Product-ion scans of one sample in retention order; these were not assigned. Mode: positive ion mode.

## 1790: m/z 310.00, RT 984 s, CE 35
174.86 7
176.83 7
179.96 5
201.84 9
202.91 5
203.90 23
207.90 5
208.09 5
208.99 6
209.90 5
243.92 24
244.90 14
245.17 6
245.92 63
246.92 12
266.81 9
267.89 54
268.82 9
281.01 14
281.92 100
282.86 11
292.84 4

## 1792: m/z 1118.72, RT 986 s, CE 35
344.41 7
363.95 10
728.43 6
790.00 7
881.49 7
956.57 8
961.77 8
986.80 12
987.00 9
997.85 9
1002.52 12
1005.32 13
1037.39 15
1043.91 8
1045.91 12
1052.44 11
1069.69 9
1071.49 8
1084.68 7
1093.76 14
1101.06 62
1101.43 100

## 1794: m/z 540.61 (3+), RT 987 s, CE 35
491.23 18
491.47 16
497.70 5
509.53 14
525.21 5
525.76 5
679.99 4
736.37 100
736.73 83
737.27 27
737.78 8

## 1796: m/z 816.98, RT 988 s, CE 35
241.99 6
244.01 5
343.63 4
343.93 9
345.87 22
346.82 4
347.68 4
437.96 38
438.90 11
439.90 100
440.85 20
441.82 43
442.96 5
443.86 5
457.40 6
457.69 5
531.88 6
533.86 16
535.85 6
618.99 8
779.86 6
786.21 5

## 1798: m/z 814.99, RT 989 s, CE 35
241.90 8
243.93 4
343.91 16
345.92 21
437.92 67
438.91 11
439.91 100
440.86 10
441.07 7
441.88 29
455.41 6
455.83 4
457.13 5
457.60 6
531.86 11
533.82 11
535.79 4
618.82 4
619.04 6

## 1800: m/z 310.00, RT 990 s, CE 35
174.87 4
176.86 9
201.93 16
202.92 5
203.90 26
208.01 8
208.96 8
211.04 7
224.95 4
244.02 35
245.00 19
245.99 77
246.94 25
266.79 6
266.99 7
267.88 64
268.75 6
268.99 5
280.94 13
281.88 100
282.87 13

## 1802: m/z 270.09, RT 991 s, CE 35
184.95 27
224.89 8
226.92 5
227.83 6
228.03 8
228.88 4
241.88 8
242.97 100
244.00 8
252.81 4
253.05 5

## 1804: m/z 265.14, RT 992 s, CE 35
144.68 6
144.92 18
162.83 44
179.99 100
180.94 7
201.82 4
220.59 4
220.83 5
237.88 6
248.00 89
249.00 8

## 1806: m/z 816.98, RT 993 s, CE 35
241.90 7
343.95 10
345.95 20
347.82 5
437.87 34
438.78 5
439.03 4
439.91 100
440.95 15
441.92 34
457.38 6
531.83 5
533.86 13
535.91 6
619.05 5

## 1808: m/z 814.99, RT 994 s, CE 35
241.95 12
243.95 5
341.93 4
343.85 11
345.89 20
348.11 4
437.84 97
438.87 17
439.85 100
440.87 8
441.92 21
455.39 8
457.41 12
531.86 15
533.90 19
535.80 6
616.90 5
617.08 5
617.89 4
618.92 6
619.13 6

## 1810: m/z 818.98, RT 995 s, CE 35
241.97 7
243.85 6
343.85 6
345.88 15
347.84 15
437.90 20
438.85 6
439.86 100
440.71 17
440.90 17
441.82 92
442.86 10
443.92 15
457.38 6
457.66 6
459.15 5
459.46 5
531.91 5
533.89 13
535.79 10
618.99 6
620.90 5

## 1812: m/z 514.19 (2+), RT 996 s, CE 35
390.46 100
390.95 33

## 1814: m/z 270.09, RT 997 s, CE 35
184.91 34
211.90 7
226.36 8
226.96 6
242.96 100
243.95 15
252.75 4

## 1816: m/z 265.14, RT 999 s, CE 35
144.88 20
162.83 39
179.96 100
220.70 5
248.00 82
248.88 6
249.11 7

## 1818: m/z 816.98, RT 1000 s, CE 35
241.95 9
343.89 11
345.88 14
347.84 7
437.91 46
438.90 11
439.91 100
440.90 16
441.91 44
442.94 5
457.54 6
531.98 5
533.86 14
535.91 5
618.83 5
619.04 7

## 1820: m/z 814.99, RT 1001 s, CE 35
241.90 11
343.91 15
345.86 17
347.95 4
437.91 67
438.88 15
439.92 100
440.99 9
441.91 31
455.54 6
457.33 8
457.60 12
531.84 12
533.87 17
617.00 4
618.91 6

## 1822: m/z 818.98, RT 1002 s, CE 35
242.05 9
243.83 6
244.02 7
343.90 8
345.87 19
347.82 14
437.92 21
439.01 4
439.83 100
440.82 17
441.82 100
442.89 14
443.85 17
457.56 7
459.60 8
533.74 10
533.99 16
534.81 5
535.83 11
621.10 5

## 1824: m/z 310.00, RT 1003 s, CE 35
176.87 14
180.08 5
201.86 13
202.86 6
203.88 25
207.98 9
208.95 12
210.00 6
210.94 5
239.91 6
243.88 23
244.92 20
245.95 72
246.91 20
266.84 7
267.81 62
268.80 7
280.65 5
280.97 14
281.91 100
282.95 14

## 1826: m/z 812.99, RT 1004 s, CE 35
343.92 10
345.89 10
437.93 57
438.87 9
439.87 48
455.40 7
531.90 16
666.65 7
666.82 11
680.33 28
680.69 39
681.29 22
723.01 7
723.31 7
736.34 14
737.22 100
788.76 30
789.26 10
789.85 8
793.78 7
802.31 13
802.86 46

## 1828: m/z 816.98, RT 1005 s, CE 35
241.88 10
243.87 5
343.88 11
345.94 13
347.91 11
437.87 49
438.86 7
439.87 100
440.86 24
441.91 48
442.97 5
443.90 6
457.19 5
457.51 8
531.78 7
532.00 5
533.85 23
535.67 7
535.90 7
618.78 4
619.09 6

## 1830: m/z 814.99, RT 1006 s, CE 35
241.95 12
243.99 4
343.87 14
345.91 17
347.10 5
347.81 7
437.88 88
438.95 12
439.87 100
440.93 9
441.96 29
455.46 6
457.24 7
457.56 9
531.81 8
532.91 4
533.81 12
616.98 6
619.01 6
795.16 6

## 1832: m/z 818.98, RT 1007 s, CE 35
242.00 11
243.88 9
343.85 6
345.91 21
347.87 21
437.74 19
437.90 21
438.91 6
439.85 100
440.85 21
441.87 97
442.88 25
443.93 16
457.06 6
459.27 7
459.47 6
533.82 12
535.87 12
618.94 10
620.87 7
744.58 6
786.97 7

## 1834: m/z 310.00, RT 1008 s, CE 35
130.94 5
176.90 10
179.95 5
201.83 10
202.77 5
203.88 18
208.04 7
208.99 13
210.01 6
210.87 7
224.88 5
243.93 31
244.92 22
245.91 71
246.95 18
266.83 10
267.85 57
268.81 6
280.92 8
281.22 5
281.91 100
282.89 12

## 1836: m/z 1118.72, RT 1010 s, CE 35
498.61 15
679.36 10
759.27 15
860.36 15
894.60 15
955.87 14
967.77 10
988.45 23
1014.12 21
1015.94 19
1019.62 15
1020.09 10
1026.67 13
1067.30 10
1070.73 11
1071.94 11
1077.22 10
1087.04 11
1098.82 25
1099.01 15
1101.37 100
1101.62 94

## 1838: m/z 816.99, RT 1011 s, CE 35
241.96 6
243.99 5
343.96 9
345.90 16
347.79 6
437.90 36
438.92 6
439.90 100
440.88 14
441.91 46
442.94 4
443.86 5
457.46 9
533.85 12
535.91 4
618.98 7
619.27 4

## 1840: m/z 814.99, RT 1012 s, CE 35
241.95 14
341.92 5
343.87 16
345.83 16
346.09 15
346.95 5
437.90 100
438.71 12
438.94 16
439.83 95
440.88 7
441.82 21
455.50 7
457.14 6
457.57 8
531.80 12
532.08 7
533.71 9
533.98 13
616.90 7
619.04 4
737.77 6

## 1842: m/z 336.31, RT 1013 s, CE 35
172.98 8
248.97 100
249.96 11
290.97 5
294.82 5
295.70 5
317.04 4

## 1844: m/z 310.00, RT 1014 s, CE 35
174.91 6
176.73 6
176.90 7
201.83 10
203.91 20
209.00 7
210.01 6
211.01 4
243.96 29
244.99 15
245.95 67
246.96 17
266.91 8
267.87 50
268.81 7
280.85 8
281.07 8
281.91 100
282.79 10
282.99 9
292.94 4

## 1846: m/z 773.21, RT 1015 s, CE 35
287.01 100
288.02 18
448.96 18
611.03 42
612.01 13

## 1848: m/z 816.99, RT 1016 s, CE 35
241.83 5
242.08 7
343.82 8
345.86 14
347.90 6
437.91 36
438.91 9
439.90 100
440.89 18
441.83 35
457.41 5
531.90 5
533.96 11
535.84 6
618.96 5

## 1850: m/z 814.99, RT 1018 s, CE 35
241.88 9
343.87 8
345.89 12
347.92 4
437.84 69
438.88 16
439.81 100
440.85 10
441.85 21
457.46 9
457.62 8
488.79 4
489.08 5
531.90 10
533.65 8
533.85 9
534.24 4
618.15 5
618.80 4
619.14 6
651.19 6

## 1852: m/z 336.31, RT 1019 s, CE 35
172.90 5
249.00 100
249.99 13

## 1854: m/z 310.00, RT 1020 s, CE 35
174.88 7
176.88 8
201.88 15
202.87 7
203.87 21
207.96 6
208.88 8
209.08 8
209.96 5
211.03 4
243.98 32
245.00 20
245.92 65
246.90 17
266.78 6
267.83 63
268.70 7
268.91 9
280.97 11
281.91 100
282.94 12

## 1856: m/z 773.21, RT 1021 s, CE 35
287.00 100
288.04 14
448.99 14
611.05 31
611.99 7

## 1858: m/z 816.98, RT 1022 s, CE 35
242.07 8
243.96 5
343.93 13
345.91 21
347.88 11
437.91 56
438.90 9
439.88 100
440.92 17
441.84 55
442.77 6
443.92 8
457.23 5
457.52 7
457.73 8
459.48 5
531.90 8
533.97 15
535.83 6
535.99 6
618.85 7
619.07 7

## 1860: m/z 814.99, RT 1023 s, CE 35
241.91 12
341.92 5
343.85 19
345.90 19
347.01 8
437.85 76
438.83 15
439.82 100
440.88 9
441.83 27
455.46 4
457.19 4
457.59 7
531.85 12
532.92 5
533.86 14
617.00 7
618.73 5
619.02 7
651.06 5
795.05 10
804.32 7

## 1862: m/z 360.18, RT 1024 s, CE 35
185.00 4
231.00 100
232.02 10
285.09 13

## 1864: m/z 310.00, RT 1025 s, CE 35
174.78 6
176.87 9
201.92 15
202.82 6
203.87 27
207.99 6
209.00 12
209.97 5
211.00 6
243.99 39
244.96 16
245.96 78
246.96 26
265.86 5
266.88 11
267.87 63
268.85 10
280.90 16
281.86 100
282.86 12

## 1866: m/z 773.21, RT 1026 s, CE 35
286.96 100
288.00 15
448.88 16
449.89 4
611.00 44
611.84 7
612.13 7

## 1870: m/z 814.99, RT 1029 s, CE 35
241.89 9
343.82 17
345.90 14
346.92 9
437.89 61
438.88 13
439.87 100
440.92 6
441.07 7
441.79 14
442.00 12
455.46 4
457.18 6
459.58 4
489.08 6
531.86 7
533.83 13
554.09 5
618.99 5
651.04 6
795.10 5
796.27 6

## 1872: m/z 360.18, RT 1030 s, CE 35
185.03 4
231.01 100
232.00 11
285.13 9

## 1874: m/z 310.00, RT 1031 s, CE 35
174.87 5
176.89 8
201.86 12
202.82 5
203.85 16
207.97 5
208.93 11
210.04 4
224.85 5
239.92 5
243.95 30
244.97 21
245.92 74
246.89 17
247.99 5
266.82 8
267.81 60
268.88 6
280.85 10
281.87 100
282.95 12

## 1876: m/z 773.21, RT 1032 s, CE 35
287.00 100
288.01 13
448.88 15
610.97 35
611.87 7
612.09 8

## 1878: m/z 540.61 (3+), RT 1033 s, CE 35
491.23 19
497.78 6
498.09 4
509.48 9
509.73 8
525.34 8
525.75 5
526.01 5
582.78 4
679.82 6
680.19 4
736.27 100
736.77 81
737.27 29
737.81 7

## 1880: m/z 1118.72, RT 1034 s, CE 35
360.12 20
485.23 15
609.11 26
609.27 29
664.94 15
806.52 23
840.91 14
850.77 17
889.24 19
907.23 21
970.70 16
985.00 16
994.55 17
1028.09 17
1045.49 24
1079.25 18
1080.41 27
1083.27 14
1086.64 19
1098.03 34
1099.36 18
1101.27 100

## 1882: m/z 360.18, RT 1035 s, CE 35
185.05 4
231.02 100
232.02 11
285.08 13

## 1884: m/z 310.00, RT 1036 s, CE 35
174.82 5
176.87 7
180.01 4
201.91 13
203.88 25
207.94 6
209.03 11
210.04 5
243.89 26
245.00 18
246.00 68
247.00 16
266.85 7
267.84 61
268.82 8
280.99 12
281.91 100
282.90 11

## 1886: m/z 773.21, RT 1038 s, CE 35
287.01 100
287.97 13
288.17 11
448.96 16
611.03 35
612.00 11

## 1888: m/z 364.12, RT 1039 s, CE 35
184.92 51
346.65 100
347.61 7

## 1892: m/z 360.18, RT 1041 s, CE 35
185.02 4
231.08 100
232.00 9
285.04 9

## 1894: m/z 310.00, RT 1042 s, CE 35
176.87 8
201.90 12
203.92 27
207.93 5
208.98 8
239.83 4
243.96 23
245.01 16
246.01 53
246.95 19
266.95 5
267.87 58
268.91 7
280.97 16
281.93 100
282.94 15

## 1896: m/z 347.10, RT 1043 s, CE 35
166.94 9
184.96 100
208.90 5
214.92 6
218.90 4
250.96 8
274.92 5
292.83 12
301.00 5
302.04 5
305.93 10
310.87 19
327.85 5
328.76 30
328.99 29
329.94 5
330.82 4

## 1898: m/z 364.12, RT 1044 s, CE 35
184.90 47
346.72 100
347.56 6
347.84 6

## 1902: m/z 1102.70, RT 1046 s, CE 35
339.07 5
485.15 14
486.14 11
607.17 11
647.17 21
648.26 5
665.22 100
666.19 42
667.01 5
667.27 6
834.23 5
892.24 10
893.11 6
893.35 5
1043.34 30
1044.19 19
1044.42 23
1045.34 7
1083.53 19
1084.41 11
1084.66 8
1085.63 5

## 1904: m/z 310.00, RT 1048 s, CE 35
174.81 4
176.82 9
179.96 4
201.92 13
202.81 4
203.83 23
207.93 7
209.00 10
210.06 8
210.95 6
239.92 5
243.96 31
245.00 19
245.99 72
246.91 21
266.87 10
267.83 72
268.82 7
280.91 17
281.91 100
282.91 12

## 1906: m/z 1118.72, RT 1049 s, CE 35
491.00 11
610.12 15
770.86 18
775.21 12
778.33 13
859.40 26
911.59 13
926.15 12
928.55 14
952.45 19
955.72 30
1021.81 24
1026.49 14
1036.31 13
1037.68 18
1065.76 21
1078.41 12
1080.99 12
1083.12 16
1083.73 22
1090.41 13
1101.40 100

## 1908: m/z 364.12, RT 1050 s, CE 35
184.91 43
346.69 100
347.66 6

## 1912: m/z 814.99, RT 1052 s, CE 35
241.96 9
243.92 6
341.87 9
343.86 17
345.80 17
346.02 18
437.86 100
438.83 19
439.87 100
440.92 10
441.94 26
455.62 9
455.91 8
457.37 6
457.85 6
531.78 10
532.04 10
533.85 14
617.03 9
777.70 6
778.68 6
795.21 6

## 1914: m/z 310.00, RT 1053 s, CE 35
174.91 6
176.93 8
201.82 16
203.86 24
207.95 8
209.07 9
230.49 4
239.93 6
243.95 33
244.93 21
245.92 66
246.92 15
266.78 7
267.81 65
268.81 9
280.92 15
281.92 100
282.96 12

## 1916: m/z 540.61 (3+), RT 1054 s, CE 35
491.26 15
491.68 10
492.10 4
492.98 10
497.56 4
509.51 8
509.87 10
525.37 6
525.82 6
679.84 5
680.26 4
736.37 100
736.71 83
737.16 35
737.73 8

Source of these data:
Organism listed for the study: Lotus japonicus
Instrument: LTQ-FT (Thermo Fisher Scientific)
Sample: organism: Lotus japonicus; ecotype: B-129; tissue: stem
Dataset: Metabolic profiling of flavonoids in Lotus japonicus
